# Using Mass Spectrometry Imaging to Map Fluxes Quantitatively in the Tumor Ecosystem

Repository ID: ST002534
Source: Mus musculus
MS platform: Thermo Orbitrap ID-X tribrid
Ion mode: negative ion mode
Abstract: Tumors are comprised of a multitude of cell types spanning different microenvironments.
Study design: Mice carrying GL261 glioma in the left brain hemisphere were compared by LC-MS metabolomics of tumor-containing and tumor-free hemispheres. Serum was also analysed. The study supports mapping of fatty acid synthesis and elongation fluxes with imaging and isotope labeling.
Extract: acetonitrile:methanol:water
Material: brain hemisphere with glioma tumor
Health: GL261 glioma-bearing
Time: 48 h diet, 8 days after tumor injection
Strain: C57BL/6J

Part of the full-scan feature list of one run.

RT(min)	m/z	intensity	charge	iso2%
0.66	92.726	2.3e5	-	-
0.66	748.485	2.3e5	-	-
0.66	747.479	2.1e5	2	-
0.66	749.492	2.0e5	2	-
0.66	736.485	1.7e5	1	-
0.66	840.547	1.7e5	-	-
0.66	735.479	1.5e5	-	-
0.66	772.988	1.5e5	2	-
0.66	760.485	1.4e5	2	-
0.66	738.500	1.2e5	-	-
0.66	673.480	1.1e5	-	-
0.66	392.761	8.2e4	-	-
0.66	800.544	7.9e4	1	-
0.66	753.538	7.7e4	-	-
0.66	759.477	7.4e4	-	-
0.66	734.470	6.9e4	-	-
0.66	723.980	6.7e4	-	-
0.66	746.972	4.9e4	-	-
0.69	834.528	8.8e6	1	17
0.69	416.761	1.8e6	2	-
0.69	885.549	1.2e6	1	-
0.69	788.544	7.4e5	1	-
0.69	888.558	6.9e5	1	-
0.69	888.623	5.4e5	-	-
0.69	94.980	2.5e5	-	-
0.69	786.529	2.5e5	1	-
0.69	810.529	2.5e5	1	27
0.69	838.561	2.4e5	-	-
0.69	325.184	2.1e5	1	-
0.69	806.546	2.0e5	-	-
0.69	393.768	2.0e5	2	-
0.69	473.283	1.8e5	1	-
0.69	860.528	1.8e5	1	-
0.69	311.168	1.4e5	1	-
0.69	857.517	1.3e5	-	-
0.69	747.517	1.0e5	-	-
0.69	92.726	9.5e4	-	-
0.69	418.777	8.8e4	-	-
0.69	339.200	8.4e4	-	-
0.69	892.570	7.7e4	-	-
0.69	349.238	7.6e4	-	-
0.69	894.578	7.6e4	1	-
0.69	404.761	7.6e4	-	-
0.69	92.837	6.7e4	-	-
0.69	813.540	6.5e4	-	-
0.69	899.594	6.5e4	-	-
0.69	847.571	5.6e4	-	-
0.69	869.560	5.4e4	-	-
0.69	701.513	5.2e4	-	-
0.69	760.512	5.2e4	-	-
0.69	897.589	5.1e4	-	-
0.69	871.523	5.0e4	-	-
0.72	283.264	1.3e7	1	8
0.72	327.233	4.4e6	1	4
0.72	303.228	1.3e6	1	-
0.72	303.225	5.3e5	1	-
0.72	281.244	3.9e5	-	-
0.72	295.304	2.8e5	-	-
0.72	331.264	2.6e5	1	-
0.72	297.311	1.9e5	-	-
0.72	305.248	1.8e5	-	-
0.72	293.298	1.8e5	-	-
0.72	173.495	1.6e5	-	-
0.72	329.270	1.6e5	-	-
0.72	294.301	1.4e5	-	-
0.72	299.318	1.3e5	1	28
0.72	309.280	1.2e5	-	-
0.72	333.271	1.2e5	-	-
0.72	307.255	1.2e5	-	-
0.72	291.291	1.1e5	-	-
0.72	292.295	1.1e5	-	-
0.72	301.217	1.0e5	-	-
0.72	329.248	1.0e5	-	-
0.72	298.314	9.3e4	-	-
0.72	284.261	8.9e4	-	-
0.72	311.286	8.8e4	-	-
0.72	289.284	7.2e4	-	-
0.72	284.258	7.1e4	-	-
0.72	265.148	6.6e4	-	-
0.72	297.153	6.5e4	-	-
0.72	75.808	6.5e4	-	-
0.72	92.838	6.3e4	-	-
0.72	307.264	6.3e4	-	-
0.72	289.276	5.9e4	-	-
0.72	290.288	5.9e4	-	-
0.72	331.255	5.4e4	-	-
0.72	297.302	5.1e4	-	-
0.72	239.067	5.1e4	-	-
0.72	311.295	4.9e4	-	-
0.72	296.299	4.6e4	-	-
0.75	303.233	2.2e7	1	7
0.75	293.176	1.1e7	1	1
0.75	255.233	9.9e6	1	2
0.75	281.249	6.3e6	1	10
0.75	279.233	1.1e6	1	15
0.75	265.267	7.2e5	-	-
0.75	267.273	6.3e5	-	-
0.75	263.260	5.6e5	-	-
0.75	264.263	4.5e5	-	-
0.75	266.270	4.5e5	-	-
